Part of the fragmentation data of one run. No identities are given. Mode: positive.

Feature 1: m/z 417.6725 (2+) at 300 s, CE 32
130.067|999;72.081|609;129.103|548;70.065|423;110.072|398;60.045|384;84.081|364;163.072|351;86.097|336;84.045|272;386.213|230;169.893|220;162.493|215;132.077|203;103.034|201;161.439|201;60.894|200;100.936|189

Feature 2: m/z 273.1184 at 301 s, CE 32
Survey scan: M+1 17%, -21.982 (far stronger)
273.118|999;258.901|91;202.912|67;245.032|41;160.035|24;141.022|24;230.907|22;216.047|17;227.021|12;248.919|12;218.867|10;220.882|9;164.900|8;240.888|8

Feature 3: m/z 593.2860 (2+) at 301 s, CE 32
593.288|999;110.071|865;86.097|380;129.102|310;84.081|291;84.045|290;479.230|139;421.718|128;536.747|126;584.281|116;253.094|111;702.824|90;101.071|82;225.097|82;590.335|80;705.370|76;584.793|76;537.242|72;195.078|70;554.281|68;722.367|67;186.125|64

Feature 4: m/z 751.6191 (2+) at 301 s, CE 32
110.071|999;126.055|457;201.124|455;274.093|449;129.102|417;850.758|344;204.087|336;259.092|301;130.050|278;471.168|265;186.077|251;702.691|247;138.055|246;785.384|244;144.065|243;241.083|238;783.407|233;777.726|216;745.690|205;680.642|204;147.077|202;851.444|192

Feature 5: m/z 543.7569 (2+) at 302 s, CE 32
147.077|999;130.050|693;129.103|608;110.072|541;84.044|535;234.109|479;84.081|468;86.097|433;355.160|379;227.065|323;704.352|302;101.071|197;284.086|197;136.075|190;337.150|187;383.153|186;853.424|173;217.082|165;209.054|160;226.120|158;239.151|146;543.749|141

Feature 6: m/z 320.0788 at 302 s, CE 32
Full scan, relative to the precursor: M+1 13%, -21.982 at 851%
320.081|999;302.786|638;67.931|401;84.082|370;84.046|345

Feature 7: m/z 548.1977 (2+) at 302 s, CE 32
110.072|999;428.160|677;629.226|510;227.102|379;199.108|306;84.044|290;173.091|234;136.075|215;84.080|187;86.096|173;428.661|165;129.102|141;630.224|124;304.140|97;237.125|97;457.128|92;338.132|80;310.148|79;101.071|71;111.074|70;83.060|68;241.078|60

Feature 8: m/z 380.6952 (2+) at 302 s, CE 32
72.081|999;129.102|964;201.124|694;86.097|595;110.072|580;84.081|389;226.121|307;70.029|288;240.134|224;83.847|218

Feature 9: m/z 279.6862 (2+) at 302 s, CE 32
279.686|999;206.152|292;149.024|256;261.148|79;120.082|60;183.149|59;306.216|52;221.021|50;104.108|41;248.904|36;206.654|36;163.112|35;107.047|32;145.103|32;50.996|27;84.080|27;243.136|27;100.936|26

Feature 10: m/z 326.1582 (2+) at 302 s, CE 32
110.072|999;187.108|548;70.065|522;86.097|268;84.080|266;142.826|253;251.146|239;245.783|215;72.082|186;130.543|174;59.445|167;91.015|162

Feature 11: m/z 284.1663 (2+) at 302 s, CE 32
86.096|999;156.077|722;152.032|491;154.084|432;286.011|422;155.088|400;266.118|390;153.035|349;110.071|326;302.058|275;85.028|158;170.042|142;239.105|125;437.211|111;158.094|106;302.793|103;192.844|95;75.203|94;67.723|90;267.108|89;62.351|89;311.081|86

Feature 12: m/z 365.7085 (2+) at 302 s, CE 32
72.081|999;171.149|559;532.273|366;403.230|199;70.065|168;199.144|154;201.124|90;631.339|88;287.134|87;533.276|71;183.113|62;274.188|53;55.055|53;112.087|46;175.118|40;172.153|40;365.709|37;229.113|36;239.148|33;514.261|31;115.087|30;385.221|30

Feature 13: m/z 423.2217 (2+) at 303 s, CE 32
72.081|999;171.149|617;647.300|341;532.272|240;199.145|196;187.108|102;648.304|80;239.151|68;746.368|50;533.279|48;416.177|40;215.102|38;172.152|37;112.087|35;259.091|35;403.227|33;70.065|31;115.087|31;241.129|30

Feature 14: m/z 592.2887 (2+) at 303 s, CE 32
592.290|999;186.124|699;110.071|465;214.119|240;141.102|155;756.363|153;169.097|142;970.463|140;127.087|117;871.394|109;583.780|107;583.287|98;243.109|83;539.767|79;485.732|68;486.254|66;540.265|63;239.152|61;225.098|61;971.450|51;941.469|50;757.366|38

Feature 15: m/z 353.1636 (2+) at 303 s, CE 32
110.071|999;74.060|929;301.129|742;90.055|414;84.044|399;237.129|334;56.050|264;402.178|251;209.139|248;72.081|247;353.161|239;205.081|225;308.639|222;400.198|215;284.105|200;136.075|154;166.061|152;515.219|146;273.132|133;604.272|127;228.114|123;384.168|121

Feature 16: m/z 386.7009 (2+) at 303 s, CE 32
364.706|999;308.164|381;365.207|277;287.179|122;222.656|91;308.666|88;230.635|84;128.071|78;70.065|77;110.060|75;86.096|66;343.185|61;84.044|61;166.114|57;112.087|54;286.644|46;175.119|42;356.195|40;287.677|39;102.055|38;82.065|32

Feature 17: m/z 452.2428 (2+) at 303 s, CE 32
203.103|999;231.098|766;129.102|525;673.388|376;140.071|361;74.060|350;332.194|328;261.156|252;84.045|231;431.262|211;102.055|208;84.081|196;168.065|194;72.081|189;215.139|189;147.113|179;185.093|175;86.096|172;544.346|168;243.135|164;226.118|160;360.140|142

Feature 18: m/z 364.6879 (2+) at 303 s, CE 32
70.065|999;500.221|261;229.155|218;87.055|173;308.165|135;88.039|116;483.193|94;386.178|86;86.097|74;501.219|69;112.087|62;466.169|61;472.227|48;287.178|46;441.185|42;290.627|40;341.683|39;455.199|35;299.143|34;308.666|34;71.069|33;115.086|33

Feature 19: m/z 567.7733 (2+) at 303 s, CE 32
545.779|999;546.280|431;530.773|223;489.241|147;474.232|114;531.274|101;173.093|79;567.778|64;489.738|60;125.071|54;143.081|44;183.077|43;110.072|42;84.045|36;201.086|35;474.735|33;222.656|31

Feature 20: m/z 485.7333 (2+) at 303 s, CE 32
485.734|999;110.071|981;378.686|515;72.081|474;419.215|220;369.680|188;476.728|153;433.212|151;312.167|150;379.187|138;239.151|127;514.263|93;326.164|91;187.108|89;243.109|71;419.716|71;215.103|70;728.359|69;370.179|68;442.216|68;477.229|62;335.170|61

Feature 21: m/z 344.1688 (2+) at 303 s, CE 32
433.204|999;84.045|827;98.097|819;227.138|771;209.130|618;102.055|564;70.066|415;85.029|400;110.060|365;72.081|342;181.134|332;82.066|330;128.071|329;130.050|302;110.075|278;279.652|272;239.151|268;415.189|233;393.227|223;301.129|218;335.174|206;211.110|199

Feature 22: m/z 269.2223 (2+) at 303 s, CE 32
269.222|999;81.070|996;210.083|730;99.080|700;112.112|692;260.713|434;84.081|312;211.181|287;260.211|260;209.078|229;251.706|223;293.223|222;58.066|206;129.139|199;202.668|194;182.081|193;421.357|171;98.097|160;136.077|154;165.055|138;221.153|128;251.199|115

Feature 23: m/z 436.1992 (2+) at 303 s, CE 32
436.199|999;110.071|905;369.680|359;427.194|202;378.686|193;383.677|183;187.108|180;370.181|117;629.288|101;392.684|97;427.692|91;72.081|78;312.167|75;379.189|60;384.177|55;601.292|52;486.265|49;239.151|48;514.263|48;241.130|45;70.065|45;225.098|45

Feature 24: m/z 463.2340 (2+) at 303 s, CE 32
463.233|999;110.071|321;203.103|194;70.065|163;84.081|137;72.081|122;129.102|121;231.098|116;74.060|115;84.044|104;86.096|94;454.223|80;239.149|74;102.055|65;695.366|61;147.113|61;140.071|55;567.297|51;256.176|50;168.065|49;130.086|41;566.322|41

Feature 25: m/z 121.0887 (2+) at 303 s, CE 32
84.960|999;111.024|806;121.088|638;97.008|410;88.953|338;104.948|329;106.964|283;93.070|222;78.997|166;93.013|163;107.074|120;94.065|112;148.113|87;102.970|83;91.940|81;91.054|80;103.055|75;58.943|70;122.958|65;105.071|59;79.054|58;92.948|58

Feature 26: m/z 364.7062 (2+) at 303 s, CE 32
70.065|999;500.220|251;229.155|209;87.055|155;364.705|134;88.039|128;483.194|98;386.179|79;501.217|65;86.096|59;466.169|58;308.164|54;112.087|49;472.226|49;341.685|41;441.186|38;290.626|37;333.171|34;299.141|34;369.153|32;499.300|31;455.201|31

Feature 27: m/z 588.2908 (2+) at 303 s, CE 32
588.287|999;531.745|197;532.244|75;222.656|40;171.076|33;287.178|30;129.066|28;175.119|26;126.055|25;112.087|22;579.282|22;522.739|21;84.045|21;147.078|21;153.066|21;685.362|20;166.114|19;86.097|19;115.087|19;556.320|19;102.055|18;230.635|16

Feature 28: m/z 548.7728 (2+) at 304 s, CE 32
186.124|999;548.773|752;156.077|364;214.118|332;110.071|299;883.428|227;669.332|212;169.097|207;141.102|204;127.087|161;784.361|148;532.271|124;442.216|111;884.429|80;239.151|78;540.261|74;88.039|67;670.335|55;335.169|54;267.108|53;187.108|51;496.744|50

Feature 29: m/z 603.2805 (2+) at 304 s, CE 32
603.282|999;110.071|139;186.124|112;550.757|92;594.770|62;536.764|61;450.194|52;551.257|46;482.226|43;594.283|42;129.102|31;756.359|31;491.242|30;214.119|29;595.261|28;559.767|26;141.101|25;169.098|23;265.092|22;378.212|21;537.257|21;127.087|19

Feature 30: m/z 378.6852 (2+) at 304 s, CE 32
110.071|999;72.081|360;312.167|232;156.077|192;369.679|176;186.124|151;239.151|149;84.045|119;340.157|110;361.169|109;373.160|108;326.165|100;344.148|100;70.065|96;335.166|93;100.076|84;102.055|80;370.180|73;514.263|70;87.055|69;466.179|63;256.176|60

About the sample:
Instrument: Thermo Q Exactive HF-X Orbitrap
Preparation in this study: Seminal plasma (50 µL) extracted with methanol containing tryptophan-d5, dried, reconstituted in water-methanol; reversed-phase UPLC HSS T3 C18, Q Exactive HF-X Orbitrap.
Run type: pooled QC
This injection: material: Seminal plasma; chromatography: Reversed phase; Acquity UPLC HSS T3 C18 (100 x 2.1mm, 1.8um)
Study: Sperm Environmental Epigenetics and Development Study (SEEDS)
